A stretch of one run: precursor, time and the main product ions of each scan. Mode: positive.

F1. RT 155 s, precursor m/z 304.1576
83.046 = 11.5
115.077 = 11.1
123.028 = 10.4
150.100 = 7.8
155.018 = 8.5
168.141 = 8.1
174.099 = 8.1
175.983 = 10.7
183.086 = 14.1
184.957 = 7.4
201.094 = 8.1
211.024 = 8.9
212.104 = 12.2
215.106 = 9.3
215.142 = 7.4
218.066 = 9.3
223.117 = 10.0
240.978 = 9.6
243.218 = 11.1
244.135 = 10.4
244.977 = 7.8
255.151 = 13.0
260.078 = 8.1
265.076 = 8.1
280.006 = 11.9
289.043 = 8.1
302.257 = 10.0
304.156 = 100.0

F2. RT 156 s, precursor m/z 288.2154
85.028 = 40.1
87.027 = 9.1
101.005 = 14.7
133.102 = 10.8
134.009 = 15.5
134.982 = 14.7
137.006 = 10.3
137.970 = 10.8
157.091 = 8.2
158.097 = 17.7
160.041 = 11.2
169.065 = 10.8
170.953 = 10.3
197.010 = 12.5
199.067 = 8.6
223.110 = 7.8
225.916 = 8.6
229.084 = 16.4
233.031 = 9.9
237.043 = 13.8
242.123 = 9.1
243.086 = 14.7
249.124 = 9.1
252.943 = 9.5
265.072 = 10.8
285.167 = 12.9
286.137 = 8.6
288.213 = 100.0

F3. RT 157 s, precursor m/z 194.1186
79.024 = 8.9
116.988 = 12.0
125.966 = 7.7
135.042 = 49.8
148.111 = 8.5
151.106 = 5.0
152.090 = 5.0
152.989 = 7.7
157.001 = 7.3
166.015 = 8.1
167.053 = 13.1
182.971 = 9.3
194.120 = 100.0

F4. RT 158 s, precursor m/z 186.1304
75.027 = 6.2
90.993 = 4.3
93.039 = 6.8
94.998 = 10.8
124.958 = 3.7
127.091 = 9.0
134.012 = 10.5
135.008 = 8.7
143.084 = 6.2
145.106 = 52.0
145.931 = 7.1
157.037 = 7.1
158.023 = 12.4
159.007 = 16.4
159.087 = 5.0
162.050 = 12.4
162.960 = 5.6
163.115 = 98.8
163.919 = 6.2
164.118 = 7.7
168.915 = 11.5
171.073 = 12.4
174.054 = 10.8
180.016 = 4.3
181.123 = 88.9
181.948 = 11.5
183.047 = 4.3
186.132 = 100.0

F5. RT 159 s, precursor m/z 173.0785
89.963 = 11.6
114.947 = 13.6
118.014 = 12.1
122.009 = 13.1
128.986 = 9.5
131.934 = 20.1
132.005 = 15.1
143.039 = 22.6
145.069 = 15.6
150.017 = 35.7
151.009 = 8.5
166.943 = 8.5
168.023 = 9.0
173.077 = 100.0

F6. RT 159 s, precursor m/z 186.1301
84.958 = 3.7
89.934 = 3.2
91.057 = 3.2
93.065 = 4.1
119.950 = 3.7
125.990 = 4.3
127.091 = 3.2
131.974 = 3.0
135.086 = 7.2
149.114 = 3.3
159.007 = 3.0
162.009 = 4.9
163.060 = 4.8
163.113 = 100.0
164.015 = 3.3
164.118 = 3.2
165.030 = 3.3
168.993 = 3.5
173.014 = 3.2
181.101 = 5.7
181.130 = 16.6
182.123 = 4.5
186.130 = 51.9

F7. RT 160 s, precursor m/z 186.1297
75.011 = 3.8
79.027 = 6.1
89.043 = 4.4
99.063 = 6.3
102.969 = 7.2
114.971 = 5.3
141.000 = 7.6
145.103 = 26.2
153.010 = 3.6
158.011 = 4.0
163.028 = 4.2
163.052 = 6.6
163.115 = 100.0
163.938 = 4.0
164.041 = 4.7
164.060 = 9.1
165.979 = 3.6
169.121 = 4.7
169.975 = 4.9
173.051 = 5.5
177.021 = 3.2
178.001 = 5.3
181.002 = 5.5
181.126 = 60.9
182.123 = 6.1
186.132 = 75.9

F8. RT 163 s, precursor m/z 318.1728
81.070 = 5.5
86.990 = 4.3
105.001 = 8.8
107.084 = 4.3
113.046 = 4.3
132.021 = 8.1
141.056 = 4.5
146.092 = 4.5
162.974 = 8.3
166.949 = 4.8
182.151 = 10.3
182.174 = 6.0
183.140 = 5.3
188.033 = 5.1
198.180 = 4.3
214.179 = 4.6
222.014 = 6.6
233.134 = 4.8
238.163 = 4.8
240.139 = 12.9
242.922 = 4.8
258.150 = 9.1
272.170 = 11.3
283.208 = 5.3
286.143 = 10.1
290.124 = 4.3
294.021 = 4.3
318.174 = 100.0

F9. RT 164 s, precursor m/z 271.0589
153.017 = 10.7
158.151 = 2.5
159.052 = 3.9
160.042 = 2.5
172.950 = 3.1
172.993 = 4.3
174.072 = 3.1
192.084 = 2.5
195.846 = 4.6
202.026 = 2.9
204.023 = 2.5
204.910 = 2.7
209.755 = 3.6
215.068 = 9.3
216.077 = 2.5
221.029 = 3.1
225.056 = 4.5
229.032 = 2.5
242.093 = 3.1
244.063 = 4.6
245.962 = 3.0
249.961 = 4.5
252.177 = 3.0
253.053 = 3.9
254.025 = 4.1
266.974 = 4.3
269.200 = 3.5
271.061 = 100.0

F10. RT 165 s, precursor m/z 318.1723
79.055 = 10.7
88.042 = 14.4
111.077 = 11.1
117.071 = 12.6
132.004 = 8.9
132.954 = 9.6
137.117 = 8.9
147.115 = 11.5
162.999 = 9.6
171.116 = 17.4
182.154 = 21.9
183.070 = 11.1
198.995 = 8.9
210.108 = 12.2
227.129 = 11.9
240.138 = 22.6
240.990 = 9.6
243.006 = 10.0
252.164 = 13.7
256.986 = 11.5
259.000 = 11.5
271.086 = 10.0
272.164 = 13.7
276.124 = 10.0
277.091 = 13.7
280.097 = 8.9
286.140 = 13.3
318.173 = 100.0

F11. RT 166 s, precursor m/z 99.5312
78.964 = 48.1
86.004 = 59.3
87.004 = 100.0
95.010 = 21.3
96.010 = 23.1
97.008 = 22.2

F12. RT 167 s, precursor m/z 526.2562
77.024 = 5.8
81.068 = 6.5
120.083 = 6.9
125.058 = 6.5
133.082 = 6.7
171.120 = 6.2
172.020 = 7.4
179.047 = 27.7
203.140 = 16.2
218.037 = 6.9
219.173 = 100.0
220.178 = 26.1
222.108 = 9.2
233.058 = 9.7
251.152 = 6.9
270.049 = 5.8
273.060 = 8.3
277.913 = 6.0
299.943 = 6.9
308.088 = 72.1
309.093 = 21.9
330.352 = 6.2
357.136 = 6.5
372.205 = 10.4
429.256 = 6.9
479.089 = 6.5
509.259 = 6.5
523.084 = 6.7

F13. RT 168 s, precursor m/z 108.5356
77.998 = 12.3
96.007 = 11.8
97.512 = 36.5
97.630 = 5.2
97.654 = 19.4
98.512 = 100.0
98.649 = 17.5
104.011 = 5.2
105.498 = 16.6
106.518 = 53.6

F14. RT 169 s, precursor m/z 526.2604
154.986 = 11.8
179.049 = 14.9
203.146 = 45.4
219.172 = 100.0
220.178 = 26.0
228.981 = 13.0
233.059 = 21.4
235.116 = 13.7
240.166 = 13.4
288.934 = 12.2
306.087 = 11.8
308.090 = 40.8
310.096 = 11.8
326.998 = 12.6
340.091 = 11.8
343.703 = 13.4
348.217 = 14.9
385.264 = 13.4
399.867 = 11.5
407.168 = 12.6
461.524 = 11.8
487.283 = 13.0
497.167 = 13.4
516.578 = 16.0
523.086 = 11.8
523.676 = 11.8
524.224 = 22.9
526.256 = 37.4

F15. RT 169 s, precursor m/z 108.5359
87.004 = 100.0
88.026 = 29.9
95.007 = 26.8
96.008 = 73.2
99.010 = 30.9

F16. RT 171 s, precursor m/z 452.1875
114.052 = 6.2
130.050 = 48.8
131.047 = 13.0
139.999 = 6.0
156.052 = 6.4
177.031 = 14.9
177.083 = 5.2
178.069 = 5.6
220.118 = 23.6
226.891 = 5.8
227.111 = 5.8
241.182 = 7.0
255.059 = 6.6
265.076 = 6.8
306.113 = 5.4
323.151 = 44.8
325.136 = 8.5
332.926 = 6.2
339.054 = 6.6
373.033 = 7.2
377.150 = 10.7
378.157 = 5.4
403.915 = 5.4
404.161 = 7.0
444.864 = 6.4
450.208 = 5.8
450.299 = 6.4
452.190 = 100.0

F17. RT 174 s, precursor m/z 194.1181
81.037 = 16.9
135.026 = 12.9
135.042 = 28.9
149.060 = 11.6
153.934 = 18.7
167.067 = 10.7
170.982 = 16.0
172.975 = 8.9
181.037 = 15.6
194.120 = 100.0

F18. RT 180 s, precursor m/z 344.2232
120.007 = 10.5
124.123 = 12.4
136.974 = 10.9
144.000 = 10.1
152.990 = 13.2
162.975 = 8.1
177.163 = 9.3
194.960 = 8.9
205.195 = 11.2
239.140 = 7.0
241.233 = 7.0
242.912 = 8.1
254.925 = 10.9
256.008 = 8.1
256.196 = 8.9
264.162 = 7.4
269.975 = 9.3
271.983 = 7.0
279.161 = 8.5
289.184 = 7.4
290.955 = 8.5
297.029 = 13.6
305.218 = 9.3
325.203 = 8.1
327.194 = 12.0
340.029 = 8.5
342.423 = 10.5
344.222 = 100.0

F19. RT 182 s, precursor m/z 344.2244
127.013 = 14.7
129.069 = 23.7
141.998 = 11.8
147.078 = 17.5
163.083 = 18.5
163.151 = 19.0
172.002 = 11.8
184.076 = 11.8
189.031 = 12.8
193.001 = 15.2
204.930 = 10.4
217.060 = 10.9
225.113 = 10.9
231.998 = 11.4
246.072 = 10.0
258.109 = 10.0
265.012 = 13.3
265.079 = 11.8
265.958 = 9.0
281.046 = 23.7
284.983 = 9.5
286.005 = 18.0
288.149 = 16.1
298.230 = 28.4
303.057 = 11.8
325.199 = 10.9
342.283 = 16.1
344.224 = 100.0

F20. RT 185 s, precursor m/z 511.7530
95.086 = 3.3
105.067 = 3.3
109.100 = 6.9
124.990 = 3.1
129.052 = 4.4
147.119 = 3.2
173.134 = 3.5
217.190 = 3.3
237.018 = 3.2
253.045 = 3.2
261.026 = 6.5
279.038 = 11.8
280.068 = 4.8
293.011 = 3.4
335.025 = 6.0
425.095 = 5.9
481.085 = 28.8
482.087 = 3.3
491.242 = 12.9
491.746 = 3.3
500.245 = 100.0
500.746 = 36.9
501.252 = 23.8
501.754 = 3.2
511.757 = 3.2

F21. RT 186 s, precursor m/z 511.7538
107.085 = 3.4
129.056 = 3.3
131.067 = 3.4
163.150 = 3.8
175.146 = 4.2
177.003 = 3.6
189.004 = 3.4
198.028 = 4.7
219.021 = 3.2
229.196 = 4.2
237.028 = 4.2
243.208 = 3.3
279.034 = 6.2
335.029 = 6.6
425.098 = 5.9
481.093 = 18.7
491.250 = 9.2
491.958 = 4.1
500.248 = 100.0
500.745 = 41.4
501.257 = 13.7
501.748 = 3.8
502.244 = 4.2

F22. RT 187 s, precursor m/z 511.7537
109.104 = 5.2
122.975 = 5.5
131.082 = 5.8
149.134 = 14.9
173.133 = 7.7
175.149 = 13.4
177.009 = 7.7
203.177 = 8.0
215.183 = 5.0
219.021 = 5.8
234.921 = 5.0
237.035 = 5.8
279.042 = 5.3
280.067 = 6.4
281.034 = 5.7
292.043 = 5.7
293.018 = 8.3
335.022 = 7.4
341.905 = 5.3
425.098 = 8.8
481.085 = 38.5
482.086 = 6.1
491.248 = 23.0
500.245 = 100.0
500.751 = 47.9
501.236 = 13.5
501.745 = 9.1
502.247 = 7.9

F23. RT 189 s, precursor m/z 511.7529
147.120 = 5.0
155.993 = 5.0
183.039 = 5.9
187.011 = 5.6
189.168 = 5.2
203.021 = 6.1
212.154 = 5.0
219.019 = 9.5
231.020 = 5.0
241.069 = 5.2
261.036 = 5.6
279.037 = 26.4
280.072 = 9.0
398.740 = 5.2
425.107 = 12.6
427.100 = 6.3
467.151 = 5.2
472.147 = 5.6
474.344 = 6.5
481.090 = 36.0
491.237 = 5.4
491.741 = 9.2
500.243 = 100.0
500.743 = 63.5
501.248 = 5.6
502.085 = 5.9
502.251 = 7.4
511.750 = 9.2

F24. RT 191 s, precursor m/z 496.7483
109.096 = 12.9
119.087 = 13.3
147.113 = 24.0
176.157 = 13.3
177.164 = 13.3
187.101 = 14.2
199.964 = 13.7
238.024 = 15.5
279.037 = 13.3
287.139 = 19.3
305.020 = 31.3
317.051 = 21.0
323.030 = 26.6
365.033 = 13.3
395.088 = 15.0
409.053 = 17.6
417.096 = 13.3
423.353 = 16.3
438.238 = 13.7
451.075 = 25.3
458.213 = 17.2
476.734 = 12.9
483.168 = 15.9
485.242 = 100.0
485.747 = 47.2
486.248 = 37.3
495.076 = 15.5
496.747 = 15.5

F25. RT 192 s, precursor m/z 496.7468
129.101 = 9.4
152.816 = 9.4
162.129 = 10.4
170.998 = 12.2
199.032 = 10.8
239.172 = 9.4
261.031 = 10.1
265.180 = 9.4
303.936 = 9.4
330.164 = 9.4
331.176 = 10.8
343.138 = 10.8
344.932 = 10.4
362.751 = 9.4
383.052 = 11.5
394.127 = 10.1
432.527 = 10.4
436.191 = 11.5
444.021 = 9.7
451.074 = 30.6
464.927 = 9.7
473.001 = 9.7
476.246 = 13.7
485.237 = 100.0
485.740 = 46.8
486.236 = 36.0
486.729 = 11.2
494.326 = 13.3

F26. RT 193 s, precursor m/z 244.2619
106.003 = 6.3
129.022 = 10.2
143.993 = 7.5
162.097 = 6.9
162.973 = 9.9
167.054 = 9.0
177.019 = 5.7
179.002 = 5.1
185.025 = 6.0
195.028 = 8.1
195.092 = 4.8
198.934 = 4.2
203.020 = 4.8
219.016 = 5.1
244.265 = 100.0

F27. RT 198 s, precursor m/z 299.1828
100.991 = 6.5
115.042 = 6.2
147.071 = 2.9
148.000 = 6.8
153.986 = 7.3
175.146 = 6.0
177.169 = 5.5
195.036 = 8.3
197.015 = 4.2
214.018 = 7.0
214.939 = 4.7
221.152 = 5.5
223.945 = 7.5
251.953 = 5.5
254.006 = 5.5
259.286 = 8.6
261.083 = 4.4
262.021 = 7.0
271.133 = 5.5
276.808 = 5.7
280.236 = 6.0
283.027 = 4.4
299.184 = 100.0

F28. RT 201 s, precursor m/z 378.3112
95.059 = 4.8
128.951 = 4.6
154.018 = 4.6
181.030 = 3.8
202.041 = 3.5
218.923 = 4.3
225.054 = 5.2
233.117 = 4.3
240.267 = 3.3
257.085 = 4.3
286.955 = 6.0
291.266 = 4.4
303.270 = 4.3
305.295 = 53.3
306.292 = 8.7
326.056 = 5.1
331.230 = 3.8
332.122 = 4.8
332.307 = 19.3
333.311 = 4.1
334.321 = 6.7
334.349 = 4.3
357.132 = 3.8
357.999 = 4.1
359.151 = 3.5
376.268 = 3.6
376.665 = 9.4
378.310 = 100.0

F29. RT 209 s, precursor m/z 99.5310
86.002 = 100.0
87.005 = 98.8
87.040 = 22.0
90.946 = 22.0
95.009 = 39.0
96.009 = 41.5
97.004 = 23.2

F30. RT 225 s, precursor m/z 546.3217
102.058 = 10.2
112.019 = 8.1
128.013 = 8.6
162.021 = 31.2
173.021 = 8.6
179.051 = 7.8
184.073 = 26.9
185.991 = 7.8
187.053 = 8.9
197.977 = 9.1
220.903 = 8.3
227.186 = 10.5
232.989 = 8.1
238.238 = 8.9
247.085 = 11.3
296.242 = 7.5
297.242 = 21.2
314.255 = 9.7
333.014 = 12.6
369.066 = 8.1
399.274 = 26.9
468.889 = 7.8
477.562 = 9.7
526.997 = 12.1
528.266 = 8.3
544.237 = 14.0
544.327 = 11.3
546.320 = 100.0

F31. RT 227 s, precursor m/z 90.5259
79.019 = 21.9
87.005 = 6.3
88.024 = 100.0
88.050 = 3.7

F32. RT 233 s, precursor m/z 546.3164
111.113 = 12.6
116.014 = 11.9
132.977 = 11.5
142.043 = 13.8
147.062 = 9.9
162.016 = 10.3
184.016 = 10.7
184.072 = 32.8
185.076 = 13.0
186.073 = 10.7
218.204 = 11.9
227.027 = 10.7
232.059 = 13.0
236.057 = 13.0
239.044 = 9.9
286.925 = 10.3
296.244 = 21.3
305.003 = 11.5
317.025 = 11.1
321.012 = 11.1
370.439 = 12.3
399.261 = 22.5
483.221 = 12.6
500.361 = 11.5
526.990 = 10.3
539.057 = 10.3
543.340 = 13.0
546.319 = 100.0

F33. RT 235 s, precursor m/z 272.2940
124.052 = 8.5
125.074 = 8.9
136.986 = 20.4
153.956 = 12.3
154.978 = 9.4
172.991 = 22.1
174.114 = 6.0
190.963 = 12.8
192.887 = 4.7
197.140 = 13.6
199.030 = 8.9
199.087 = 9.8
212.948 = 10.6
213.973 = 6.8
232.082 = 12.8
238.926 = 12.8
248.988 = 7.7
268.947 = 6.8
272.296 = 100.0

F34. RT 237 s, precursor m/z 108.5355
84.841 = 5.7
86.377 = 6.6
87.003 = 15.2
95.014 = 18.0
97.499 = 14.7
97.514 = 75.4
97.532 = 16.1
98.347 = 5.2
98.511 = 100.0
106.515 = 36.0

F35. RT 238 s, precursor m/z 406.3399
79.022 = 3.2
159.009 = 3.2
221.910 = 3.5
227.050 = 5.7
242.042 = 4.2
242.976 = 5.5
243.026 = 4.5
248.043 = 5.5
281.028 = 3.4
305.959 = 3.5
326.661 = 3.2
326.686 = 5.0
327.149 = 3.4
331.309 = 4.9
333.330 = 26.0
334.252 = 3.5
345.322 = 3.5
346.326 = 3.5
346.928 = 3.7
349.047 = 4.5
352.123 = 4.5
359.193 = 3.5
360.163 = 3.9
360.341 = 12.4
361.193 = 3.4
361.346 = 6.7
362.362 = 4.9
406.344 = 100.0

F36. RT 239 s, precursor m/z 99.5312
78.999 = 29.1
79.017 = 26.2
87.005 = 57.3
88.007 = 23.3
96.009 = 100.0

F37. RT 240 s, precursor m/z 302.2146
79.020 = 13.5
83.087 = 12.9
95.088 = 7.4
106.087 = 7.4
133.069 = 7.4
148.972 = 7.1
150.090 = 7.1
162.134 = 6.4
168.035 = 7.4
184.075 = 9.2
187.147 = 9.8
198.224 = 5.5
199.105 = 10.7
199.223 = 9.2
205.086 = 7.1
209.048 = 5.5
211.211 = 5.5
240.973 = 5.5
242.224 = 7.4
254.278 = 6.8
256.209 = 8.9
269.230 = 8.0
282.274 = 18.4
283.284 = 13.8
300.172 = 12.9
300.230 = 7.1
300.289 = 13.2
302.213 = 100.0

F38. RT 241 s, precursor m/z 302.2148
83.087 = 11.3
88.076 = 10.8
96.088 = 12.3
111.118 = 12.3
123.119 = 15.2
132.940 = 13.7
147.061 = 14.2
152.991 = 14.7
154.971 = 13.2
187.060 = 24.0
197.980 = 13.7
198.219 = 27.0
198.998 = 10.8
214.174 = 16.2
216.866 = 11.8
220.955 = 12.7
224.053 = 11.8
226.257 = 11.8
256.201 = 11.8
266.880 = 10.8
280.155 = 14.7
282.122 = 11.8
282.252 = 16.7
282.279 = 41.2
283.285 = 26.5
288.030 = 12.3
300.306 = 18.1
302.211 = 100.0

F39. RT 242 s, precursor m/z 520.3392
124.999 = 5.9
184.072 = 100.0
185.076 = 6.1
520.341 = 54.5

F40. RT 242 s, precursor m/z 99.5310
87.006 = 100.0
91.093 = 27.0
96.010 = 40.5
97.007 = 23.6

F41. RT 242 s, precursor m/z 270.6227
110.975 = 30.8
118.921 = 22.0
128.942 = 25.3
136.929 = 100.0
137.178 = 46.1
151.110 = 50.5
154.162 = 27.5
154.941 = 23.1
154.991 = 27.5
170.942 = 27.5
172.959 = 47.2
175.150 = 22.0
190.966 = 40.6
192.943 = 19.8
216.085 = 76.9
227.002 = 30.8
227.948 = 20.9
228.974 = 39.6
230.137 = 24.2
234.067 = 28.6
235.881 = 19.8
240.080 = 22.0
254.287 = 24.2
266.126 = 23.1
266.981 = 26.4

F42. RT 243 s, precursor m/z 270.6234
118.920 = 34.7
136.929 = 68.1
138.924 = 36.1
154.939 = 100.0
171.026 = 31.9
173.008 = 33.3
192.953 = 41.7
193.055 = 29.2
193.196 = 38.9
201.045 = 19.4
208.088 = 36.1
210.971 = 34.7
227.110 = 37.5
240.095 = 38.9
253.081 = 22.2
254.279 = 61.1
265.117 = 58.3

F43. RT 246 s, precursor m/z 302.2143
76.023 = 4.1
81.070 = 3.3
86.090 = 5.9
95.084 = 3.5
118.920 = 4.9
130.071 = 3.5
146.993 = 3.5
190.960 = 3.5
198.200 = 3.3
198.218 = 8.4
198.963 = 3.5
199.230 = 5.1
210.215 = 4.1
222.923 = 4.3
226.939 = 4.0
239.084 = 5.1
248.039 = 3.5
255.290 = 4.8
256.213 = 15.0
257.215 = 4.1
270.146 = 14.4
273.059 = 3.5
282.275 = 11.7
284.291 = 17.8
285.181 = 9.6
300.251 = 4.0
300.302 = 3.8
302.213 = 100.0

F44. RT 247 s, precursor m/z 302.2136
81.068 = 6.3
83.084 = 10.7
95.083 = 6.9
98.102 = 7.6
119.014 = 8.8
148.900 = 10.4
149.130 = 6.6
162.969 = 7.9
185.080 = 6.9
198.190 = 11.0
198.227 = 9.4
198.872 = 8.2
206.953 = 6.6
207.053 = 8.8
234.122 = 7.9
240.095 = 7.6
256.205 = 13.5
259.284 = 7.9
273.140 = 8.5
280.999 = 7.2
282.319 = 12.3
283.176 = 8.2
283.262 = 10.7
284.305 = 13.5
285.193 = 12.0
285.295 = 6.6
287.244 = 9.4
302.214 = 100.0

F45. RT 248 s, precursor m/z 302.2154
76.022 = 6.4
81.072 = 9.8
82.072 = 6.4
90.008 = 7.3
95.082 = 14.6
101.048 = 8.5
111.119 = 9.4
128.062 = 7.6
139.073 = 6.7
145.057 = 8.8
146.960 = 6.1
156.171 = 5.5
163.014 = 6.4
175.151 = 7.9
190.969 = 7.9
198.222 = 21.9
228.981 = 6.7
240.998 = 5.8
241.214 = 10.4
252.095 = 9.8
254.290 = 6.1
257.211 = 7.6
266.282 = 6.4
284.300 = 8.5
285.189 = 6.1
300.202 = 5.8
300.270 = 14.0
302.217 = 100.0

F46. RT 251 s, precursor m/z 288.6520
86.095 = 12.4
101.004 = 10.9
109.100 = 12.8
121.088 = 9.3
128.021 = 15.9
144.982 = 13.6
150.928 = 8.5
154.987 = 12.4
165.111 = 8.5
170.961 = 17.4
184.074 = 15.5
196.927 = 10.5
197.083 = 8.1
199.849 = 11.2
213.018 = 8.1
214.115 = 9.7
214.938 = 18.6
223.029 = 9.7
226.937 = 17.4
227.053 = 12.8
239.069 = 19.8
240.100 = 100.0
244.172 = 7.8
255.963 = 8.1
256.001 = 23.6
264.004 = 8.9
274.033 = 8.5
280.149 = 12.4

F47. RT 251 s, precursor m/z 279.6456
79.053 = 28.4
83.084 = 24.5
104.108 = 100.0
108.055 = 37.3
118.930 = 34.3
122.096 = 25.5
131.004 = 80.4
140.996 = 27.4
147.002 = 25.5
153.005 = 25.5
155.105 = 23.5
172.950 = 23.5
177.051 = 26.5
180.978 = 49.0
184.072 = 100.0
190.960 = 23.5
210.966 = 25.5
216.979 = 28.4
219.965 = 22.5
240.104 = 67.6
247.228 = 26.5
250.112 = 29.4
258.037 = 23.5
266.039 = 44.1
271.137 = 33.3

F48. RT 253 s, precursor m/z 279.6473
104.107 = 38.8
113.059 = 37.3
117.068 = 37.3
133.069 = 31.3
138.987 = 34.3
149.025 = 52.2
151.108 = 41.8
172.952 = 35.8
181.028 = 41.8
184.072 = 100.0
195.107 = 32.8
198.973 = 34.3
210.961 = 32.8
212.995 = 29.9
214.900 = 28.4
232.027 = 52.2
237.118 = 34.3
240.101 = 65.7
241.096 = 38.8
244.023 = 28.4
246.988 = 38.8
252.127 = 44.8
254.983 = 43.3
258.037 = 40.3
260.123 = 32.8
263.202 = 37.3
271.140 = 73.1
274.020 = 41.8

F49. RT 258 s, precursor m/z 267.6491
88.051 = 11.2
101.001 = 9.6
112.992 = 9.6
118.920 = 10.0
124.998 = 36.0
132.960 = 10.0
136.930 = 22.0
158.040 = 16.0
181.028 = 15.6
181.970 = 13.6
184.074 = 80.0
186.927 = 16.0
199.980 = 9.6
209.134 = 8.8
219.906 = 10.4
221.155 = 11.6
226.014 = 9.6
229.015 = 10.0
231.106 = 10.4
236.091 = 12.0
240.096 = 100.0
251.231 = 9.6

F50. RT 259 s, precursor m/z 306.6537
124.998 = 23.4
136.930 = 26.8
136.974 = 12.2
159.078 = 13.7
166.079 = 17.1
171.045 = 26.3
180.957 = 20.0
184.076 = 100.0
188.970 = 28.3
207.085 = 13.7
212.225 = 13.7
228.947 = 18.5
240.096 = 77.1
241.104 = 12.2
245.114 = 15.6
253.077 = 13.2
267.005 = 20.0
267.129 = 13.7
267.761 = 14.6
268.191 = 26.3
277.152 = 18.1
279.947 = 13.7
285.071 = 58.5
286.156 = 14.6
289.012 = 16.6
303.079 = 16.1
305.132 = 11.7

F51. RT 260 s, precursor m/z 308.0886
78.017 = 23.9
85.104 = 27.6
86.099 = 38.1
136.973 = 49.2
170.964 = 29.1
182.009 = 20.9
184.072 = 64.2
185.070 = 22.4
190.955 = 20.9
210.127 = 19.4
214.986 = 40.3
215.057 = 19.4
230.962 = 22.4
238.045 = 20.9
240.100 = 100.0
257.952 = 26.9
266.937 = 22.4
271.135 = 20.2
274.093 = 28.4
276.704 = 23.9
277.059 = 23.9
277.154 = 47.0
285.071 = 92.5
286.162 = 26.9
295.198 = 24.6
303.076 = 38.8
306.249 = 20.9
308.090 = 34.3

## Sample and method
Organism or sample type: Mus musculus
Acquired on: maXis
Title: CalTech murine model autism study
